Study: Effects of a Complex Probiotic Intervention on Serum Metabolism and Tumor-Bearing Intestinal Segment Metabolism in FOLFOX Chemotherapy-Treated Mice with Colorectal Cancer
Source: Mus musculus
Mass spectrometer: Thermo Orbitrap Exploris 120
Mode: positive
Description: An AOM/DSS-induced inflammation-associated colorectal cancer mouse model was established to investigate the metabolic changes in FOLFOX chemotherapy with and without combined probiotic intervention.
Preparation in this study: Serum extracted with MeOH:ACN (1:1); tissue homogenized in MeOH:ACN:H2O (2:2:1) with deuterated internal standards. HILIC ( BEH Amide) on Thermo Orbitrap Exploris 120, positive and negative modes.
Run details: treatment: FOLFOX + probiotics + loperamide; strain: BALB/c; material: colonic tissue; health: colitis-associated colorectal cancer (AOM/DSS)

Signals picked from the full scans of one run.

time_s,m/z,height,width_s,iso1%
223,360.225,4.3e5,5,-
223,370.072,3.6e5,3,-
223,241.049,3.5e5,3,-
223,416.262,2.9e5,11,-
224,214.059,1.7e6,5,-
224,225.207,1.4e6,30,-
224,416.225,1.3e6,3,-
224,385.066,8.5e5,3,-
224,587.351,4.4e5,3,-
224,357.249,3.5e5,3,-
224,302.146,3.2e5,4,-
224,171.096,2.8e5,11,-
224,273.167,2.8e5,4,-
224,517.775,2.5e5,3,-
224,528.296,2.2e5,3,-
224,521.283,2.1e5,3,-
224,107.065,2.7e6,3,-
224,254.019,1.7e6,3,-
224,429.062,1.7e6,3,-
224,475.083,1.6e6,2,-
224,195.003,1.6e6,3,-
224,198.052,1.4e6,3,-
224,497.065,1.0e6,2,-
224,318.167,9.1e5,3,43
224,276.001,8.0e5,3,-
224,155.042,5.0e5,3,-
224,175.108,4.2e5,5,-
224,323.097,4.0e5,3,-
224,185.032,3.8e5,5,-
224,417.246,3.4e5,5,-
224,333.060,3.3e5,3,-
224,175.053,2.9e5,6,-
224,310.151,2.7e5,3,-
224,80.049,2.6e5,5,-
224,211.144,2.3e5,3,-
224,500.246,2.2e5,3,-
225,198.038,2.0e6,4,-
225,375.198,1.8e6,3,16
225,149.057,1.5e6,3,-
225,549.281,9.1e5,3,20
